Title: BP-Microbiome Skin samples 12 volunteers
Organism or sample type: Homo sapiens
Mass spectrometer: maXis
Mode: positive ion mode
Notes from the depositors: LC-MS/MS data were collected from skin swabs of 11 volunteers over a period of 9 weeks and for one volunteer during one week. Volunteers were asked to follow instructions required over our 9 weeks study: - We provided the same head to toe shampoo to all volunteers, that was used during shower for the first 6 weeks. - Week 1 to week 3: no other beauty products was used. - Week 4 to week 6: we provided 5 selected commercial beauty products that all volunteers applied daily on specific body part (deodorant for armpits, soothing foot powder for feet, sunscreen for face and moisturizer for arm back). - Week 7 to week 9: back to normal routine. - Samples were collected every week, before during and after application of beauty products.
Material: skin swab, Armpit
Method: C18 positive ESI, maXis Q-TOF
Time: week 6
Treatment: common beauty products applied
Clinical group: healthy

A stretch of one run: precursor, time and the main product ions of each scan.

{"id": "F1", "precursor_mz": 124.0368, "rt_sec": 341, "mz_array": [124.0875, 124.0402, 123.0894, 123.1164], "intensity_array": [999, 507, 217, 174]}

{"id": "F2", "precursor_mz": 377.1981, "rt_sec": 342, "mz_array": [297.2396, 375.3223, 298.2419, 363.1803, 377.1925, 261.2415, 278.2592, 297.3474, 283.2219, 297.9579, 297.2742, 300.0031, 316.1316, 360.2540, 233.0945, 317.1716, 319.1252, 233.9633, 256.2310, 329.2865, 203.0609, 299.2495, 294.2534, 252.9071, 299.7862, 270.2662, 296.6794, 227.2349, 299.1566, 375.2423, 298.0986, 300.1614], "intensity_array": [999, 152, 149, 131, 111, 97, 97, 96, 90, 90, 85, 84, 79, 75, 73, 73, 73, 70, 67, 67, 65, 65, 53, 51, 50, 43, 36, 32, 29, 29, 26, 24]}

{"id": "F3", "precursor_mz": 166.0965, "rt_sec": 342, "mz_array": [166.0954, 124.0874, 147.0810, 83.0189, 105.0714, 148.0880, 109.0783, 149.0475, 123.0790, 120.0761, 125.9872, 144.0006, 84.9600, 162.0053], "intensity_array": [999, 802, 598, 495, 495, 478, 461, 410, 401, 367, 367, 350, 333, 256]}

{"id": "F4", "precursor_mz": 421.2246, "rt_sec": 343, "mz_array": [341.2682, 421.2230, 342.2708, 379.1532, 179.0391, 246.9925, 275.1937, 325.1405, 113.9631, 234.0759, 341.2245, 341.8012, 383.0338, 297.2378, 367.1956, 373.0161, 389.1741, 193.0492, 400.1682, 283.1951, 317.1783, 397.1399, 281.1282, 399.1628, 225.0825, 338.1104, 381.1609, 337.2264, 217.9671, 339.1639, 378.2094, 417.1902, 231.1471, 289.1370, 401.1789, 337.0987], "intensity_array": [999, 400, 199, 170, 165, 158, 151, 151, 149, 137, 137, 134, 134, 132, 129, 127, 127, 120, 120, 115, 115, 115, 113, 113, 110, 110, 108, 105, 103, 103, 103, 103, 101, 101, 101, 98]}

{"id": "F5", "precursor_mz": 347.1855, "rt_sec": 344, "mz_array": [267.2302, 268.2015, 247.1299, 183.1749, 288.9376, 327.2587, 287.0013, 177.1423, 216.0022, 157.0866, 239.2070, 311.2623, 163.0748, 254.2017, 204.8380, 199.1313, 277.2023, 317.1609, 162.1116, 265.7492, 269.2834, 269.1758, 208.1229, 267.9313], "intensity_array": [999, 380, 346, 303, 283, 274, 264, 245, 245, 235, 235, 226, 211, 197, 192, 187, 187, 183, 173, 154, 130, 91, 58, 58]}

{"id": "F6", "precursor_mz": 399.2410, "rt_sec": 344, "mz_array": [319.2849, 220.1472, 320.3036, 339.9624, 397.3064, 124.9851, 184.9792, 231.0526, 179.1748, 151.0954, 340.2594, 241.9666, 142.9374, 212.1398, 317.7807, 397.1834, 85.0984, 317.2600, 254.2429, 305.2663, 299.2082, 373.1542, 362.2338, 381.2346, 384.8684, 240.9256, 397.1279, 375.1729, 291.1584, 181.1573, 184.0665, 361.2318], "intensity_array": [999, 353, 338, 328, 318, 309, 303, 284, 274, 264, 250, 235, 230, 230, 230, 215, 211, 211, 206, 206, 201, 201, 191, 191, 181, 162, 162, 157, 122, 117, 113, 78]}

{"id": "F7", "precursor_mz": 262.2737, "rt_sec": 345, "mz_array": [101.0696, 126.9686, 144.9934, 245.0811, 181.0851, 240.0286, 260.2014, 245.2585], "intensity_array": [999, 951, 919, 904, 761, 682, 523, 301]}

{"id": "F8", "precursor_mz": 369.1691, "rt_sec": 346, "mz_array": [268.2640, 369.1666, 269.2632, 367.1420, 142.9372, 211.1940, 328.2050, 85.0238, 164.0230, 361.2694, 352.0233, 160.1408, 345.2089, 275.2892, 302.0792, 367.2715, 321.1310, 313.2363, 352.2397, 275.2595, 315.1672], "intensity_array": [999, 677, 173, 170, 167, 158, 155, 143, 143, 143, 140, 137, 137, 134, 122, 110, 107, 104, 83, 69, 66]}

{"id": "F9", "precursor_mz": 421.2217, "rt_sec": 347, "mz_array": [341.2636, 320.2943, 421.2220, 342.2709, 407.2132, 239.2099, 340.2371, 383.0179, 97.0670, 308.0928, 361.2165, 399.1624, 181.0903, 318.2803, 327.2405, 307.2385, 341.3564, 419.2061, 161.9065, 179.1081, 319.2115, 357.2266, 265.0010, 221.0564, 306.6708, 301.1366, 343.2652, 382.2169, 149.0255, 387.2115, 399.2061, 412.3398, 318.1775, 381.1606, 216.9526, 317.1926], "intensity_array": [999, 403, 284, 219, 150, 139, 131, 114, 109, 107, 107, 104, 102, 100, 95, 93, 90, 88, 87, 87, 87, 87, 85, 82, 82, 80, 78, 78, 71, 71, 71, 71, 68, 65, 63, 63]}

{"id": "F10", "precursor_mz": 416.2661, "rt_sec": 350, "mz_array": [319.2861, 320.2942, 151.0949, 336.3137, 140.0737, 253.1504, 234.7666, 234.1548, 219.2161, 227.0610, 281.1814, 399.2500, 319.3300, 321.2914, 414.2353, 132.1019, 152.1014, 214.9721, 99.0809, 341.2757, 357.1415, 382.1626, 237.8591, 414.3121, 233.0580, 319.2281, 412.9901, 124.9895, 318.7736, 227.1299, 321.8546, 379.2691, 318.0181, 358.1290, 321.7405, 270.0602], "intensity_array": [999, 438, 434, 275, 236, 219, 198, 189, 186, 186, 186, 177, 165, 163, 163, 160, 154, 154, 148, 148, 142, 136, 127, 124, 112, 106, 106, 103, 103, 98, 89, 77, 65, 65, 44, 32]}

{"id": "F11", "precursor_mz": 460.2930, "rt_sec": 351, "mz_array": [363.3083, 380.3392, 195.1207, 133.0857, 420.1511, 290.1755, 311.3640, 281.2714, 195.1550, 364.3782, 364.3196, 231.9759, 373.1848, 296.2925, 382.3259, 196.1188, 293.1733, 360.0766, 399.1774, 238.1535, 412.7478, 385.2896, 271.0968, 383.1620, 187.0125, 282.0788, 397.1238, 366.3122, 257.1417, 274.1295, 376.1823, 317.1821, 358.1365, 443.2830, 318.1848, 345.2349], "intensity_array": [999, 225, 206, 195, 134, 127, 123, 121, 119, 119, 115, 114, 112, 110, 110, 108, 108, 106, 106, 104, 104, 100, 97, 95, 93, 87, 87, 85, 78, 76, 76, 74, 74, 72, 70, 70]}

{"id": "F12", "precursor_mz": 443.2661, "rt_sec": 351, "mz_array": [363.3129, 381.1611, 364.3190, 302.2071, 195.1257, 349.2914, 364.3125, 399.1687, 424.3318, 177.1247, 133.0845, 257.1864, 304.1385, 147.1122, 151.0099, 168.0367, 96.0844, 395.7504, 239.1547, 305.2697, 99.1126, 211.0987, 313.2082, 319.2172, 305.3773, 308.8680, 311.0343, 305.2314, 441.3431, 180.9459, 275.1870, 266.7060, 441.2972, 257.2246, 174.1075, 301.2016], "intensity_array": [999, 504, 250, 222, 214, 212, 202, 194, 186, 148, 144, 136, 124, 122, 116, 116, 114, 114, 106, 106, 104, 104, 104, 104, 102, 96, 96, 94, 90, 88, 88, 86, 86, 84, 82, 82]}

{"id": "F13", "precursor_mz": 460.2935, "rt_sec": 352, "mz_array": [363.3108, 364.3140, 195.1244, 380.3322, 365.3314, 242.1573, 460.2975, 338.2639, 316.1811, 399.2104, 363.3746, 364.3745, 196.1158, 131.9763, 133.0890, 297.1315, 151.0906, 225.1630, 359.1531, 239.1332, 267.2062, 279.1518, 319.2852, 362.9492, 134.0926, 171.1016, 415.2921, 455.2660, 229.0785, 113.1284, 439.1869, 243.1089, 85.1002, 264.1346, 204.7840, 319.3525], "intensity_array": [999, 779, 455, 396, 245, 198, 158, 156, 153, 153, 143, 143, 141, 139, 139, 134, 131, 131, 131, 129, 129, 129, 129, 121, 119, 119, 119, 119, 116, 114, 114, 111, 109, 109, 104, 101]}

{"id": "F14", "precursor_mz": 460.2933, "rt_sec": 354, "mz_array": [363.3107, 195.1245, 364.3192, 380.3447, 151.0955, 287.1529, 365.3200, 436.0638, 276.1905, 108.0448, 245.2336, 177.1164, 317.1751, 85.1039, 385.2975, 444.2212, 125.0963, 377.1585, 363.3526, 365.1870, 398.1546, 372.1220, 381.3400, 132.1019, 296.2379, 399.1866, 413.2368, 89.0577, 339.8781, 133.0883, 458.2313, 343.2102, 443.2748, 383.2828, 364.1583, 412.1949], "intensity_array": [999, 397, 238, 228, 129, 126, 122, 112, 111, 106, 104, 103, 103, 101, 99, 99, 98, 96, 91, 88, 86, 84, 84, 81, 81, 79, 79, 76, 76, 74, 74, 73, 73, 71, 69, 68]}

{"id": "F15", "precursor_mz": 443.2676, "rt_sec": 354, "mz_array": [363.3098, 364.3190, 195.1243, 399.1726, 133.0878, 381.1604, 285.7197, 314.6771, 240.1734, 366.3161, 132.1088, 177.1115, 145.0485, 124.9940, 428.2783, 362.4419, 144.1097, 301.2093, 305.2177, 400.1716, 196.1439, 276.9079, 423.2046, 440.3472, 179.0498, 378.1591, 395.1260, 123.1208, 337.1242, 357.1592, 197.1363, 303.1894, 389.2721, 283.2054, 397.1399, 422.3258], "intensity_array": [999, 409, 213, 205, 201, 184, 130, 123, 114, 111, 107, 107, 106, 104, 104, 102, 99, 95, 95, 95, 94, 94, 94, 94, 90, 89, 89, 87, 87, 87, 85, 85, 85, 84, 82, 82]}

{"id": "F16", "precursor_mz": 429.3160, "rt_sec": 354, "mz_array": [429.3220, 349.2992, 370.1727, 381.2385, 393.7679, 252.0416, 157.1140, 153.0148, 383.1427, 177.1080, 368.1447, 407.1574, 285.9717, 225.1570, 374.3879, 371.1601, 226.9563, 279.1552, 267.1900, 311.1046, 103.0457, 332.1206, 369.1696, 343.1624, 427.1313, 269.1823, 382.1628, 413.3701, 367.1403, 377.2550, 333.3088, 388.2217, 298.1295, 328.9259, 286.2407, 334.2978], "intensity_array": [999, 247, 216, 216, 216, 209, 200, 197, 197, 181, 178, 178, 174, 168, 162, 159, 146, 146, 143, 140, 136, 130, 130, 127, 127, 124, 124, 117, 114, 105, 101, 101, 98, 89, 82, 73]}

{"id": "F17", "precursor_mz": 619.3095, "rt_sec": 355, "mz_array": [619.3079, 499.3556, 297.1982, 287.1484, 349.8487, 392.2702, 301.2767, 520.2490, 235.1963, 373.1157, 471.3340, 515.4495, 397.9284, 601.3775, 415.3001, 425.3787, 579.2054, 299.0225, 353.2478, 284.9406, 239.0840, 329.1529, 443.2579, 500.3641, 313.1660, 411.3033, 612.1105, 617.3661, 385.2857, 456.1613, 265.1092, 310.0255, 427.2914, 538.4203, 319.2459, 463.1678], "intensity_array": [999, 126, 115, 80, 60, 57, 54, 53, 52, 52, 52, 52, 51, 50, 49, 48, 47, 45, 45, 44, 43, 43, 43, 43, 42, 41, 39, 39, 38, 38, 37, 37, 37, 37, 37, 37]}

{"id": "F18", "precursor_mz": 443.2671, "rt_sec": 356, "mz_array": [363.3111, 195.1234, 173.0808, 399.1731, 364.3195, 137.0994, 364.1658, 196.1411, 136.0864, 133.0197, 151.0148, 107.0819, 283.1716, 177.1053, 237.1606, 342.2459, 139.0405, 382.1743, 133.0862, 167.0461, 211.9516, 385.2428, 113.1348, 295.1268, 339.9184, 168.0369, 301.1989, 381.1530, 130.0853, 297.1965, 340.3326, 425.3459, 183.0511, 379.2111, 312.9374, 363.3620], "intensity_array": [999, 368, 274, 274, 260, 252, 249, 227, 220, 213, 206, 202, 198, 195, 191, 191, 180, 177, 173, 173, 173, 166, 162, 162, 162, 159, 148, 148, 144, 137, 133, 115, 97, 94, 90, 83]}

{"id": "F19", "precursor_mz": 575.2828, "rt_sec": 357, "mz_array": [575.2831, 455.3360, 265.1039, 133.0839, 456.3362, 495.3839, 471.3247, 493.3295, 133.1114, 195.0627, 229.1416, 297.2066, 557.2808, 239.0932, 171.1171, 557.6516, 273.0051, 296.2343, 319.2320, 526.2467, 233.0641, 560.0717, 525.3670, 165.0710, 298.2015, 315.1956, 327.2011, 452.3567, 483.0126, 367.2411, 240.0901, 555.0961, 361.1978, 391.2119, 364.2227, 457.3551], "intensity_array": [999, 129, 97, 77, 72, 62, 46, 46, 45, 41, 40, 39, 37, 36, 35, 35, 33, 33, 33, 33, 32, 32, 32, 31, 31, 30, 30, 30, 30, 28, 28, 28, 27, 27, 27, 27]}

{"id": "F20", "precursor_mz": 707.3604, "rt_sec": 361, "mz_array": [707.3589, 587.4097, 606.4292, 407.2657, 499.3482, 430.9235, 588.4131, 629.4652, 635.3991, 607.4250, 623.4301, 704.4036, 386.2971, 239.0779, 272.0535, 355.9468, 402.2267, 449.0945, 630.4731, 189.0405, 465.1295, 133.0850, 287.1457, 501.2379, 627.4672, 354.0741, 533.8991, 611.6682, 515.2150, 195.1207, 165.1273, 357.2795, 391.2081, 605.4327, 603.3878, 705.2363], "intensity_array": [999, 193, 156, 71, 71, 64, 59, 59, 55, 54, 54, 54, 53, 50, 50, 50, 50, 49, 47, 46, 46, 44, 44, 44, 44, 43, 41, 41, 40, 39, 38, 38, 37, 37, 37, 37]}

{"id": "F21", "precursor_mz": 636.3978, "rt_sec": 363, "mz_array": [556.4374, 557.4485, 133.0843, 177.1106, 539.4131, 522.2824, 457.2187, 305.9717, 634.3224, 131.0689, 417.2672, 90.0613, 111.1182, 550.6699, 383.2711, 245.1589, 257.2515, 459.2276, 169.0199, 242.1274, 89.0530, 361.2092, 465.1380, 355.2833, 633.3264, 296.2926, 558.4547, 134.9641, 469.3231, 161.1210, 169.0871, 429.3156, 239.1479, 453.2366, 541.4307, 246.1091], "intensity_array": [999, 440, 310, 165, 152, 127, 111, 101, 94, 86, 85, 82, 78, 74, 72, 70, 70, 70, 69, 69, 68, 68, 68, 66, 66, 65, 65, 64, 64, 61, 61, 61, 60, 60, 60, 59]}

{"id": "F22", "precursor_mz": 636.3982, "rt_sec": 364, "mz_array": [556.4392, 557.4493, 457.2188, 561.3991, 539.4114, 177.1121, 407.3661, 239.1456, 133.0871, 249.1842, 501.2379, 443.3292, 105.0653, 117.0932, 127.1524, 268.2276, 277.0898, 318.1849, 113.1306, 517.3922, 355.2847, 397.9564, 89.0605, 344.1094, 584.3311, 224.0756, 541.4169, 162.1217, 275.1641, 399.3177, 575.2798, 634.3223, 213.2299, 311.2133, 371.2380, 578.2922], "intensity_array": [999, 472, 226, 153, 142, 132, 126, 123, 121, 121, 121, 114, 112, 109, 109, 105, 103, 102, 96, 96, 94, 94, 93, 93, 93, 91, 91, 89, 87, 87, 85, 85, 84, 84, 82, 80]}

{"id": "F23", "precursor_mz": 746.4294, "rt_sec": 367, "mz_array": [649.4479, 650.4520, 501.2419, 233.1748, 177.1133, 319.1999, 174.1548, 181.1252, 437.8133, 379.1765, 590.3193, 173.1517, 215.0597, 296.0155, 457.2206, 646.5568, 743.3834, 437.1854, 651.1697, 538.3085, 413.1871, 629.5102, 663.6498, 336.1978, 645.5015, 564.3470, 743.4539, 242.2760, 435.2466, 653.3578, 179.1216, 503.1490, 513.3668, 631.4409, 114.1350, 257.0941], "intensity_array": [999, 486, 104, 78, 70, 70, 69, 67, 67, 65, 65, 64, 64, 64, 64, 62, 61, 60, 60, 57, 56, 56, 56, 55, 55, 54, 54, 53, 53, 53, 50, 50, 50, 50, 49, 49]}

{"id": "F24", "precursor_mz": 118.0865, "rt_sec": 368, "mz_array": [118.0865, 117.6877, 118.4372], "intensity_array": [999, 142, 44]}

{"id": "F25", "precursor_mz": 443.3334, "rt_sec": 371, "mz_array": [443.3337, 177.1157, 277.2351, 399.2418, 364.3172, 185.1332, 203.1202, 345.1903, 166.0890, 201.1644, 363.3200, 87.0403, 403.2555, 323.1895, 360.6876, 173.0571, 404.7778, 244.1077, 402.2661, 311.1884, 323.0824, 397.3058, 309.1927, 405.3179, 151.0733, 329.1454, 441.3720, 293.8337, 441.3261, 329.1058, 427.3075, 439.8240, 344.8248, 347.7397, 383.2396, 424.1657], "intensity_array": [999, 140, 135, 126, 117, 116, 114, 114, 108, 107, 107, 101, 100, 98, 96, 92, 92, 91, 91, 89, 85, 85, 84, 84, 82, 78, 76, 71, 71, 62, 60, 59, 55, 55, 55, 53]}

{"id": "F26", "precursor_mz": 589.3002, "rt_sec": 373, "mz_array": [589.3007, 509.4066, 469.3478, 470.3496, 239.0906, 509.3356, 510.4088, 133.0861, 227.2025, 309.1289, 323.7262, 371.2482, 99.1166, 221.1866, 540.2519, 268.1071, 284.1225, 381.3122, 278.1696, 421.2888, 463.2535, 132.0999, 178.1173, 457.2209, 195.1096, 469.3936, 89.0613, 215.1296, 284.9306, 265.1047, 366.1525, 203.1431, 228.9792, 510.3469, 511.4183, 196.1216], "intensity_array": [999, 129, 97, 67, 65, 64, 64, 63, 43, 36, 35, 33, 30, 30, 29, 28, 28, 27, 27, 27, 27, 26, 26, 26, 25, 24, 24, 24, 24, 23, 23, 23, 23, 23, 23, 22]}

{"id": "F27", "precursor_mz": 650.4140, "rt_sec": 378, "mz_array": [570.4592, 571.4587, 133.0865, 553.4309, 371.2246, 575.4062, 554.4262, 265.1727, 572.4730, 321.2398, 443.3362, 366.4112, 177.1097, 327.1999, 99.1185, 315.2932, 392.2821, 406.1953, 553.5003, 132.0996, 366.1335, 466.2447, 591.3000, 178.1200, 239.1855, 117.0953, 434.9064, 89.0624, 183.2233, 179.1535, 570.5739, 571.5469, 127.8684, 339.1199, 221.1434, 229.1296], "intensity_array": [999, 497, 383, 325, 275, 255, 203, 133, 132, 111, 111, 99, 94, 89, 87, 84, 82, 81, 81, 77, 77, 77, 76, 73, 73, 72, 72, 71, 70, 68, 68, 67, 66, 66, 65, 64]}

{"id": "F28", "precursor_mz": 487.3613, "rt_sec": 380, "mz_array": [487.3602, 407.3463, 357.1705, 348.3148, 391.3501, 439.2785, 89.0586, 420.1716, 117.0932, 195.1217, 376.6684, 220.0204, 338.2017, 159.1312, 437.1812, 187.9761, 147.0809, 125.0962, 149.1373, 222.8750, 392.3570, 425.1861, 216.1279, 239.1424, 408.3415, 215.0654, 469.3661, 151.0955, 444.2043, 184.0746, 190.0750, 424.1743, 271.0674, 468.2514, 383.1700, 485.2302], "intensity_array": [999, 159, 150, 142, 138, 138, 133, 129, 127, 127, 127, 125, 121, 116, 116, 114, 108, 104, 104, 104, 102, 102, 93, 93, 91, 89, 89, 87, 83, 80, 80, 70, 63, 63, 61, 61]}

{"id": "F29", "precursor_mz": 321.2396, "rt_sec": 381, "mz_array": [321.2431, 213.1893, 180.8658, 303.2933, 319.1750, 305.1760, 221.9797, 319.3668, 177.0895], "intensity_array": [999, 199, 183, 153, 134, 128, 116, 61, 49]}

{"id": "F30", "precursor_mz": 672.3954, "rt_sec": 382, "mz_array": [575.4113, 576.4132, 577.4181, 591.3857, 233.0739, 531.4009, 557.3999, 532.3896, 287.1492, 265.1692, 593.3856, 655.4929, 575.8180, 575.6376, 630.3676, 365.1259, 426.3260, 301.0331, 375.2149, 577.4925, 377.9036, 269.1559, 309.1264, 636.4211, 656.5519, 189.0540, 321.2423, 523.4729, 283.2718, 349.1795, 415.2795, 563.4164, 371.1559, 443.3287, 530.1388, 395.1891], "intensity_array": [999, 234, 117, 105, 52, 44, 44, 42, 31, 31, 29, 29, 28, 27, 27, 27, 26, 25, 25, 25, 25, 24, 24, 24, 24, 24, 24, 24, 23, 23, 23, 23, 23, 23, 23, 22]}
